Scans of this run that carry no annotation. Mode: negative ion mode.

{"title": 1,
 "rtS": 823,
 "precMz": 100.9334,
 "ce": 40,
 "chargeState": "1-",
 "mz": [100.9334, 92.0861, 92.0798, 83.9306],
 "intensity": [100, 2, 1, 1]}

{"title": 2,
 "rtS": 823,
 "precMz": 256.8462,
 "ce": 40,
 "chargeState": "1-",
 "mz": [116.9286, 99.9257, 92.0854],
 "intensity": [100, 8, 3]}

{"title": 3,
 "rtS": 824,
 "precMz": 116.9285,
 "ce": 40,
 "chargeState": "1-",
 "mz": [116.9285, 100.9258, 99.9258],
 "intensity": [100, 1, 35]}

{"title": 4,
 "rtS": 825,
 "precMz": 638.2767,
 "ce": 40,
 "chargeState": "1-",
 "mz": [116.9286, 99.9257, 92.0866],
 "intensity": [100, 7, 3]}

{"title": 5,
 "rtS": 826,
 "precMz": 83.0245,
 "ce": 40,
 "mz": [83.0247, 68.0010],
 "intensity": [100, 1]}

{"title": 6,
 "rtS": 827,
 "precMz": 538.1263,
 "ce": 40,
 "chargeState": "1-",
 "mz": [474.1322, 213.1451, 118.9245, 99.9258],
 "intensity": [30, 19, 34, 100]}

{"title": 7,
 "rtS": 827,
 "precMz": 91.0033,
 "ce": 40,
 "mz": [69.8349, 66.6931, 65.0139, 64.4050, 56.8364],
 "intensity": [95, 67, 100, 76, 71]}

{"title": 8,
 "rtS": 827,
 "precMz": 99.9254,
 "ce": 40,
 "mz": [99.9258, 97.9311, 92.0845, 83.9301],
 "intensity": [100, 6, 1, 1]}

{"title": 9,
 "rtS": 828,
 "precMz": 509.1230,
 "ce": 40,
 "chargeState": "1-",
 "mz": [509.1242, 408.2176, 210.8567, 177.9400, 177.9044, 176.8945, 173.9443, 115.9394, 115.9206, 99.9258, 95.8600, 92.0861, 92.0798, 71.0271],
 "intensity": [45, 11, 10, 13, 14, 15, 12, 8, 13, 65, 10, 100, 24, 10]}

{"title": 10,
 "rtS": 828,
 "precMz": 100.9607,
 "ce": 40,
 "mz": [100.9607, 83.9307, 73.0291],
 "intensity": [100, 9, 2]}

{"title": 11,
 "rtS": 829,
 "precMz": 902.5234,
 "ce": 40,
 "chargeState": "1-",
 "mz": [548.9998, 116.9285, 114.1313, 99.9259, 92.0832, 78.0222],
 "intensity": [3, 100, 3, 4, 4, 3]}

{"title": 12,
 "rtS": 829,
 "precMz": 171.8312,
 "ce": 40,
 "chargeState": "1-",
 "mz": [136.8625, 134.8945, 134.8657, 114.9343, 100.9338, 99.9258],
 "intensity": [49, 26, 100, 29, 27, 39]}

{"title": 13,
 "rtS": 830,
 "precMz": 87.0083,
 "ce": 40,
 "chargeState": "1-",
 "mz": [87.0082, 80.2795, 72.2389, 64.3163, 50.0476],
 "intensity": [100, 9, 10, 9, 9]}

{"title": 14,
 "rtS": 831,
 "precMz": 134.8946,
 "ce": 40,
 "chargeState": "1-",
 "mz": [134.8947, 99.9257],
 "intensity": [100, 8]}

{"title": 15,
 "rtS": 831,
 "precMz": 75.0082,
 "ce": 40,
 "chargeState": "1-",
 "mz": [75.0082, 57.9845],
 "intensity": [100, 5]}

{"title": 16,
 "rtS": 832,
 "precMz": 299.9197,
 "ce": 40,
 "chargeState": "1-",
 "mz": [286.7673, 262.9959, 205.9348, 77.6874, 75.2219, 67.4324, 50.3382],
 "intensity": [92, 96, 96, 81, 84, 86, 100]}

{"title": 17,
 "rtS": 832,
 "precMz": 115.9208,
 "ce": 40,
 "mz": [115.9211, 99.9258, 97.9311, 89.0142],
 "intensity": [1, 100, 8, 1]}

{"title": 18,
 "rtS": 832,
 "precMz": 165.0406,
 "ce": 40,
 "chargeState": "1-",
 "mz": [165.0412, 149.0096, 137.9925, 136.9325, 136.8919, 121.9051, 116.9285, 108.9374, 96.9694, 93.0013, 92.0865, 92.0812, 91.0218, 78.9588, 74.9903],
 "intensity": [14, 100, 1, 3, 3, 3, 7, 2, 4, 10, 3, 3, 7, 3, 13]}

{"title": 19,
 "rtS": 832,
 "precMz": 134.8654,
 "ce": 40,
 "mz": [134.8657, 99.9257],
 "intensity": [100, 31]}

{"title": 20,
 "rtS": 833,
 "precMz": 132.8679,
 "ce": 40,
 "mz": [132.8680, 97.9315, 92.0861, 92.0810, 91.0301, 86.9576, 65.0141],
 "intensity": [100, 3, 1, 1, 1, 1, 1]}

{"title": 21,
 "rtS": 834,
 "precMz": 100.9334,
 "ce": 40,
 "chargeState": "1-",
 "mz": [100.9334, 92.0842, 83.9304, 59.0131],
 "intensity": [100, 2, 1, 1]}

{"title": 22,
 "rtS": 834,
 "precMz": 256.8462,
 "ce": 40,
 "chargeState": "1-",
 "mz": [244.1226, 116.9287, 99.9258, 94.8928, 92.0841],
 "intensity": [1, 100, 9, 1, 3]}

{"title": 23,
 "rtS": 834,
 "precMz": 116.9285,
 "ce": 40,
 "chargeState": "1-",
 "mz": [116.9285, 100.9258, 99.9258],
 "intensity": [100, 1, 33]}

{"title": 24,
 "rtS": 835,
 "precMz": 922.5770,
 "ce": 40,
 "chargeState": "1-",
 "mz": [791.2050, 550.9039, 352.8734, 145.0607, 112.9860, 92.0841, 82.1022],
 "intensity": [9, 8, 8, 8, 33, 100, 7]}

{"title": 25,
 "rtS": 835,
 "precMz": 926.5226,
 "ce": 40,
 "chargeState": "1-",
 "mz": [630.1242, 373.8253, 335.3945, 312.8260, 116.9284, 99.9258, 92.0866],
 "intensity": [3, 2, 3, 3, 100, 10, 2]}

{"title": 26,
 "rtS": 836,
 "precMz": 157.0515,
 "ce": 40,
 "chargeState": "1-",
 "mz": [157.0524, 130.0410, 116.9286, 89.0241, 55.0312],
 "intensity": [78, 62, 66, 100, 53]}

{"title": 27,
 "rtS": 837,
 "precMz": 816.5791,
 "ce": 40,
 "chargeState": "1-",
 "mz": [571.3364, 512.7335, 457.8260, 279.2342, 110.1385],
 "intensity": [28, 22, 27, 100, 22]}

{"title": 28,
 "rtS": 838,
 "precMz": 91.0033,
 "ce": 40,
 "mz": [86.8750, 65.0141, 53.0792],
 "intensity": [64, 100, 61]}

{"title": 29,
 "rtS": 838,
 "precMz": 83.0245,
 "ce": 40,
 "mz": [83.0246, 68.0008, 66.9585],
 "intensity": [100, 1, 1]}

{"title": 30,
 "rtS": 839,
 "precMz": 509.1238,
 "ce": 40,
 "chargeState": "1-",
 "mz": [509.1241, 365.8539, 179.9187, 179.8702, 177.9398, 177.9029, 149.1104, 114.8696, 110.8713, 99.9256, 92.0878, 92.0815, 74.9514],
 "intensity": [60, 16, 16, 13, 20, 20, 12, 14, 13, 94, 51, 100, 12]}

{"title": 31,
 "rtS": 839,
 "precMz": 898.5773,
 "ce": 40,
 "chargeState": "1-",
 "mz": [533.6608, 428.0383, 197.8534, 116.9286, 112.9855, 107.8905, 92.0839],
 "intensity": [27, 21, 19, 99, 100, 17, 31]}

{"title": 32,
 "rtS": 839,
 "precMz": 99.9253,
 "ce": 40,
 "mz": [99.9258, 97.9312, 96.0566, 83.9308],
 "intensity": [100, 5, 1, 1]}

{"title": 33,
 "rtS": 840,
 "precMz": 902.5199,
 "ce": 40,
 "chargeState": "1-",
 "mz": [751.5333, 653.7037, 609.7885, 455.7226, 324.2772, 255.2898, 222.7799, 217.1079, 211.8362, 116.9286, 99.9254, 92.0856, 92.0807],
 "intensity": [2, 2, 3, 3, 2, 2, 3, 2, 3, 100, 6, 7, 5]}

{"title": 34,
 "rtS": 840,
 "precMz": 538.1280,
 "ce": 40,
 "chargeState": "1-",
 "mz": [392.4771, 272.2155, 118.9241, 99.9258],
 "intensity": [47, 47, 50, 100]}

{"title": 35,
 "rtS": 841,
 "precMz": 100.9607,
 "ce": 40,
 "mz": [100.9607, 83.9304],
 "intensity": [100, 7]}

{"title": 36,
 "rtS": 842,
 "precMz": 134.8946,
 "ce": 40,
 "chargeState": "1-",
 "mz": [134.8946, 99.9257],
 "intensity": [100, 7]}

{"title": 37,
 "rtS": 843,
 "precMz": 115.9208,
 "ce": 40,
 "mz": [115.9210, 99.9258, 97.9312, 89.0142],
 "intensity": [2, 100, 10, 2]}

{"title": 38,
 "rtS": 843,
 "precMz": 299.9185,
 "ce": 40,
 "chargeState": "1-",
 "mz": [233.8401, 116.0776, 113.9414, 101.1173, 99.9261, 92.0835, 68.0500],
 "intensity": [93, 82, 90, 86, 100, 92, 97]}

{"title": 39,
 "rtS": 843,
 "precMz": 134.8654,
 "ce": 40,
 "mz": [134.8658, 99.9258],
 "intensity": [100, 35]}

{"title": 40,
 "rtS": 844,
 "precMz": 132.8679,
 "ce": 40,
 "mz": [132.8680, 112.9595, 97.9311, 92.0829, 65.0141],
 "intensity": [100, 1, 1, 1, 2]}

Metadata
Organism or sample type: Canis lupus familiaris
MS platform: Thermo Q Exactive Orbitrap
Study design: Serum metabolomes of diabetic dogs were compared with breed-matched healthy control dogs to test whether they resemble human type 1 diabetes. Untargeted LC-MS was run in positive and negative ion modes.
Material: serum
Run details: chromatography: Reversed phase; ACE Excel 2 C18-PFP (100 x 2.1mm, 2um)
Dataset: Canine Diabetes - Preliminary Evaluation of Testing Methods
